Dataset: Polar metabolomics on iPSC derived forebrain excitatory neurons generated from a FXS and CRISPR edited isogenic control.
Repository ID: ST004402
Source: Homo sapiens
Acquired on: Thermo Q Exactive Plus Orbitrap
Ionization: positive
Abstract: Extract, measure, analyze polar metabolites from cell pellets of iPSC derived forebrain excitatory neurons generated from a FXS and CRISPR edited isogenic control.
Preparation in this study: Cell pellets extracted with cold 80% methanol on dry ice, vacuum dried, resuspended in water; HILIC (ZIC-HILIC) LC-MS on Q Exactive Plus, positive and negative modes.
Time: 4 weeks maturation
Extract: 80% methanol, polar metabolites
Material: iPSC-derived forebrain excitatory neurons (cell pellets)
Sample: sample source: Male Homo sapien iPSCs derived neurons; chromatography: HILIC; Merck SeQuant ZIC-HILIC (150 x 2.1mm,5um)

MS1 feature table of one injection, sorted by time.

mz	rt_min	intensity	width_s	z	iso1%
195.088	7.06	6.1e4	9	-	-
252.048	7.08	1.4e5	33	-	-
277.083	7.08	1.2e5	13	-	-
137.082	7.08	1.1e5	19	-	-
147.076	7.08	8.9e4	14	-	-
154.086	7.08	7.7e4	20	-	-
154.097	7.08	7.4e4	26	-	-
98.097	7.08	7.0e4	25	-	-
239.148	7.08	6.4e4	38	-	-
279.093	7.08	5.2e4	6	-	-
139.018	7.11	3.9e5	10	-	-
143.082	7.11	3.1e5	17	-	-
130.050	7.11	1.3e5	10	-	-
140.082	7.11	1.3e5	45	-	-
170.096	7.11	8.2e4	13	-	-
170.081	7.11	5.2e4	9	-	-
245.149	7.11	4.4e4	7	-	-
222.149	7.11	3.3e4	9	-	-
255.101	7.13	2.2e5	16	-	-
229.154	7.13	1.3e5	16	-	-
138.066	7.15	8.8e4	62	-	-
149.082	7.15	8.1e4	32	-	-
100.040	7.15	4.9e4	33	-	-
248.027	7.15	4.3e4	7	-	-
147.113	7.18	3.7e5	19	-	-
333.169	7.18	1.8e5	14	-	-
174.076	7.18	1.1e5	16	-	-
237.196	7.18	8.8e4	19	-	-
139.988	7.18	5.7e4	13	-	-
166.123	7.18	5.2e4	32	-	-
167.118	7.18	5.1e4	30	-	-
170.117	7.18	5.0e4	22	-	-
130.098	7.18	4.6e4	35	-	-
150.091	7.18	4.2e4	7	-	-
118.082	7.20	1.1e5	14	-	-
148.087	7.20	7.4e4	16	-	-
154.123	7.20	5.0e4	54	-	-
180.044	7.20	4.6e4	16	-	-
103.087	7.20	4.5e4	10	-	-
133.097	7.20	4.1e4	17	-	-
163.075	7.20	4.1e4	23	-	-
132.056	7.20	4.0e4	7	-	-
220.925	7.20	4.0e4	9	-	-
73.077	7.23	4.1e5	40	-	-
146.111	7.23	2.7e5	9	-	-
164.067	7.23	2.4e5	40	-	-
129.102	7.23	1.9e5	38	-	-
162.092	7.23	1.2e5	10	-	-
146.100	7.23	1.0e5	14	-	-
87.056	7.23	1.0e5	16	-	-
89.108	7.23	9.5e4	19	-	-
179.154	7.23	8.7e4	27	-	-
128.082	7.23	8.5e4	32	-	-
198.080	7.23	8.1e4	29	-	-
126.103	7.23	8.1e4	10	-	-
212.033	7.23	7.9e4	13	-	-
150.077	7.23	7.7e4	29	-	-
146.107	7.23	7.3e4	10	-	-
91.095	7.23	7.0e4	25	-	-
137.107	7.23	6.6e4	13	-	-
220.040	7.23	5.9e4	17	-	-
234.918	7.23	5.8e4	16	-	-
195.113	7.23	5.4e4	36	-	-
218.025	7.23	4.8e4	12	-	-
254.175	7.23	4.6e4	32	-	-
156.138	7.23	4.3e4	10	-	-
168.113	7.23	4.2e4	13	-	-
166.975	7.23	4.1e4	13	-	-
164.070	7.23	3.4e4	10	-	-
178.098	7.23	3.2e4	9	-	-
102.128	7.25	2.8e5	32	-	-
163.110	7.25	1.7e5	14	-	-
162.122	7.25	1.6e5	14	-	-
87.100	7.25	1.4e5	33	-	-
144.927	7.25	1.3e5	14	-	-
146.125	7.25	1.3e5	17	-	-
141.051	7.25	1.1e5	19	-	-
158.986	7.25	9.0e4	22	-	-
120.091	7.25	8.1e4	38	-	-
146.137	7.25	7.5e4	10	-	-
96.958	7.25	6.4e4	13	-	-
206.025	7.25	6.3e4	38	-	-
162.046	7.25	6.1e4	13	-	-
114.111	7.25	5.5e4	33	-	-
123.079	7.25	5.4e4	12	-	-
393.297	7.25	4.7e4	19	-	-
274.910	7.25	4.2e4	9	-	-
128.090	7.25	4.0e4	6	-	-
146.124	7.27	3.5e5	14	-	-
97.992	7.27	3.2e5	25	-	-
156.991	7.27	2.3e5	27	-	-
118.091	7.27	1.1e5	32	-	-
202.921	7.27	9.7e4	12	-	-
105.074	7.27	9.3e4	14	-	-
263.196	7.27	8.8e4	13	-	-
137.984	7.27	8.0e4	16	-	-
221.186	7.27	6.9e4	7	-	-
120.972	7.27	6.3e4	10	-	-
146.129	7.27	4.9e4	12	-	-
155.081	7.27	4.7e4	51	-	-
